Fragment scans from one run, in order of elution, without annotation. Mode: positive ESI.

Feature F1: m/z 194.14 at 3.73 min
72.045 44
100.076 60
101.079 44
119.049 538
120.053 999
121.055 80

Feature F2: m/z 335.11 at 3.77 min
290.081 122
291.084 45
305.067 9
318.076 164
319.082 203
320.086 76
335.110 999

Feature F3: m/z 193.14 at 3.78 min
72.045 41
100.076 77
119.049 999
120.053 163
135.117 29
193.142 110

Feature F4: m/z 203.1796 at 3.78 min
81.070 222
95.086 608
105.070 249
107.086 376
109.101 350
119.086 337
121.101 175
133.101 308
147.117 550
203.179 999

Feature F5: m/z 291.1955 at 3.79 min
67.055 513
79.055 558
81.070 999
107.086 587
117.070 489
119.086 746
131.086 686
135.080 545
145.101 546
147.080 780

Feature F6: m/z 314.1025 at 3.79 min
284.055 999
285.059 73
299.079 473
300.082 38
314.102 456

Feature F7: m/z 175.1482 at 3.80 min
69.071 80
81.071 152
93.070 63
95.086 144
105.070 217
107.086 87
119.086 574
133.101 690
147.117 152
175.148 999

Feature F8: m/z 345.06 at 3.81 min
137.096 49
217.086 96
285.040 89
313.035 999
314.040 149
315.014 88
329.030 78
330.037 910
331.041 62
345.061 676

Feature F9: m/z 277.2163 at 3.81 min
67.055 683
79.055 554
81.070 999
93.070 996
95.086 682
107.086 718
111.081 985
121.101 775
133.101 520
135.117 669

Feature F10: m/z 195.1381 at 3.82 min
67.055 556
79.055 351
81.034 655
81.070 999
93.070 710
95.086 533
107.086 413
133.101 397
135.117 601
195.138 308

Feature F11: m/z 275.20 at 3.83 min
81.070 382
91.055 352
95.086 266
105.070 737
119.086 604
131.086 258
133.101 999
145.101 310
147.117 561
275.201 578

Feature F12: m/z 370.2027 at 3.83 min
58.066 346
106.065 999
135.044 39
147.092 22
149.024 71
195.092 25
265.145 22
269.107 27
313.144 50
370.203 122

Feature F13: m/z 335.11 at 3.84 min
273.078 11
290.081 136
291.085 53
318.076 193
319.083 222
320.087 66
321.061 22
335.111 999

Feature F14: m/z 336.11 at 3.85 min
290.080 38
291.084 220
292.088 37
319.079 334
320.086 357
321.061 428
322.065 41
336.114 999

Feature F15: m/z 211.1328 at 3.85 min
55.055 269
67.055 267
81.034 999
81.070 410
83.050 492
83.086 337
91.054 274
95.049 364
105.070 226
119.086 268

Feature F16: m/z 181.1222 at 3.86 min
55.055 200
95.086 160
107.086 270
111.044 999
125.060 300
135.080 221
135.117 223
145.101 188
163.112 169
181.122 219

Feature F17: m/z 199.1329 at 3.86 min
57.071 102
95.086 107
107.086 163
111.044 999
125.060 221
135.081 145
135.117 166
145.101 174
163.112 167
181.122 128

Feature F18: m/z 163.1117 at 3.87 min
83.050 94
84.960 108
93.070 165
105.070 103
107.086 358
113.964 156
135.080 363
135.117 274
145.101 678
163.112 999

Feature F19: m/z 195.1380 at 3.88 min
67.055 456
79.055 327
81.034 568
81.070 999
91.055 276
93.070 637
95.086 419
107.086 304
133.101 352
135.117 533

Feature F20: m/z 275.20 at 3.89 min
81.070 313
91.055 403
105.070 706
107.086 312
119.086 698
133.101 999
145.101 370
147.117 771
159.117 279
275.200 790

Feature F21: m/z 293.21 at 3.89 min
63.908 803
81.070 644
93.070 477
95.050 793
95.086 639
105.070 342
107.086 402
119.085 322
151.111 999
293.211 818

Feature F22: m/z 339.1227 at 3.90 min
135.044 999
137.060 511
187.075 562
231.080 301
237.054 272
261.091 339
268.073 243
269.081 629
289.086 666
291.101 454

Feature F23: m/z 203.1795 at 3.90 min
81.070 256
95.086 579
105.070 296
107.086 333
109.101 458
119.086 532
133.101 357
147.117 551
161.132 240
203.179 999

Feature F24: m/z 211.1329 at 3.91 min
55.055 279
79.055 238
81.034 999
81.070 339
83.050 375
83.086 378
91.055 229
95.049 308
95.086 232
119.086 238

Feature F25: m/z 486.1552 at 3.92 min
305.068 899
306.072 114
319.083 20
320.091 999
321.095 127
486.154 74

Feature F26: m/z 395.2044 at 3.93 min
96.081 20
98.097 999
182.154 173
311.117 477
395.204 480

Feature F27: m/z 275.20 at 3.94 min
81.070 540
91.055 606
93.070 408
95.086 375
105.070 873
107.086 372
119.086 904
133.101 999
147.117 701
275.200 990

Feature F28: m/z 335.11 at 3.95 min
107.086 14
290.081 135
291.085 55
292.096 91
306.077 30
318.076 210
319.083 247
320.090 213
321.099 211
335.110 999

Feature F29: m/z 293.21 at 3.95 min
67.055 253
71.086 252
81.070 385
93.070 292
95.049 325
95.086 392
107.086 246
109.102 269
151.112 999
293.211 541

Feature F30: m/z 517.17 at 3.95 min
305.068 999
306.071 360
307.074 26
318.076 22
319.083 35
320.091 988
321.095 420
322.097 30
517.169 26

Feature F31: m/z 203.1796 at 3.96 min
81.070 252
95.086 545
105.070 293
107.086 318
109.101 413
119.086 453
133.101 275
147.117 507
161.132 230
203.179 999

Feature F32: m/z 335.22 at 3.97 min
290.080 184
291.085 169
292.097 395
304.097 59
306.075 136
318.076 294
319.081 452
320.090 983
321.099 999
335.219 73

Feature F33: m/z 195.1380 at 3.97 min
67.055 503
79.055 357
81.034 506
81.070 999
83.050 774
91.055 350
93.070 867
95.086 546
107.086 399
135.117 922

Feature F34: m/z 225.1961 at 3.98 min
55.055 28
61.040 91
81.071 18
83.086 139
100.112 862
101.115 37
143.118 181
225.196 999

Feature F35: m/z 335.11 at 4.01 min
290.081 141
291.085 40
292.096 22
318.076 220
319.083 291
320.088 118
321.101 39
335.110 999

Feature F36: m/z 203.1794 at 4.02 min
81.070 232
95.086 538
105.070 272
107.086 364
109.101 385
119.086 320
133.101 247
147.117 605
161.132 235
203.179 999

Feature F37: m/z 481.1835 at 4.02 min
52.081 22
63.896 21
66.010 22
103.847 21
114.092 25
481.184 999

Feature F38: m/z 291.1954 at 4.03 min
55.055 347
79.055 434
81.070 626
107.086 430
109.065 392
119.086 694
131.086 407
135.080 999
145.101 543
147.080 536

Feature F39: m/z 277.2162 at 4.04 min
67.055 334
79.055 235
81.070 327
93.070 427
95.086 227
107.086 312
121.101 999
133.101 174
135.117 627
277.216 313

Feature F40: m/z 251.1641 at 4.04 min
55.055 402
95.086 999
107.086 474
109.101 467
111.044 956
121.101 496
125.060 408
177.164 504
187.148 416
205.159 604

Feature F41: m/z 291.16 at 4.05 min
81.070 569
93.070 425
109.065 417
117.070 410
119.086 747
131.085 509
135.080 999
145.101 558
147.080 614
291.156 572

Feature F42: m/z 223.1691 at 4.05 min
55.055 702
69.070 323
93.070 348
95.086 999
107.086 432
109.101 387
111.044 911
121.101 529
125.060 303
149.096 361

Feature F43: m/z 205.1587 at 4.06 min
81.070 133
95.086 334
107.086 230
121.101 230
123.080 156
145.101 259
147.117 134
177.164 199
187.148 285
205.159 999

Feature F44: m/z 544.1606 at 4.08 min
306.076 737
307.079 59
317.068 44
332.091 25
334.071 999
335.076 133
336.086 65
526.148 69
544.153 36

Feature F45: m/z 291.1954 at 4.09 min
57.034 999
67.055 470
81.070 586
91.055 504
105.070 411
109.065 447
117.070 474
119.086 401
131.085 707
135.080 652

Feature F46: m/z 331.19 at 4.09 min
60.045 47
83.050 53
285.853 36
300.086 999
301.090 976
302.092 47
315.110 83
316.113 134

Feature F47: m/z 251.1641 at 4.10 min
55.055 366
95.086 999
107.086 500
109.101 414
111.044 987
121.101 508
123.081 371
135.080 367
177.164 683
205.158 502

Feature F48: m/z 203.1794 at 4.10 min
95.086 503
105.070 180
107.086 309
109.101 344
119.086 199
121.101 187
133.101 189
147.117 385
161.132 185
203.179 999

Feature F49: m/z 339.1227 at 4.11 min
135.044 999
137.060 566
187.075 496
231.080 285
261.091 355
263.107 316
268.073 322
269.081 598
289.086 647
291.101 524

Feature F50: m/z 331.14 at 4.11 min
300.086 999
301.090 350
302.092 21
315.110 109
316.113 42
331.136 36

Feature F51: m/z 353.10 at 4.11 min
135.044 999
136.047 29
149.023 199
173.060 31
203.070 34
292.060 394
293.064 170
322.067 33
334.070 70
335.073 33

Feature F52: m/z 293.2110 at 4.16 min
67.055 560
69.070 999
81.034 556
81.070 872
91.055 375
93.070 455
95.049 411
95.086 509
105.070 341
293.211 411

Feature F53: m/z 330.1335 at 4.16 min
300.086 999
301.091 59
315.110 118
330.134 105

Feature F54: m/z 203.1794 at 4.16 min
81.070 201
95.086 552
105.070 163
107.086 339
109.101 352
121.101 212
133.101 196
147.117 419
161.132 146
203.179 999

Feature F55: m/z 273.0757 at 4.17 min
57.071 48
119.086 29
131.086 44
145.101 34
228.042 197
229.047 28
243.065 340
244.069 38
255.065 63
273.076 999

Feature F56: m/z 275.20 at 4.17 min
67.055 420
81.070 484
91.055 498
105.070 932
107.086 376
119.086 861
133.101 999
145.101 390
147.117 733
275.200 830

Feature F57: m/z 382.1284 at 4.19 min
201.078 180
292.073 648
293.076 65
305.105 140
308.068 42
323.090 116
339.110 999
340.113 80
354.133 225
364.117 53

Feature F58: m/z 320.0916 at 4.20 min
305.068 999
306.071 114
320.091 393

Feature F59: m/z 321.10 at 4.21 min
305.068 999
306.071 472
307.074 36

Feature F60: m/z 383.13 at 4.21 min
201.078 201
292.073 623
293.076 243
305.104 140
323.089 108
324.091 75
339.110 999
340.113 405
354.133 204
355.137 99

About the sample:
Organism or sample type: Euphorbiaceae
Instrument: Q-Exactive Plus
Preparation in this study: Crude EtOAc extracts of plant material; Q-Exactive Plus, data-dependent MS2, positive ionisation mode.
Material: plant crude extract
Extract: ethyl acetate
Setting: New Caledonia
Method: Q-Exactive Plus, ddMS2, positive mode
Project: New Caledonian Euphorbiaceae part1
MassIVE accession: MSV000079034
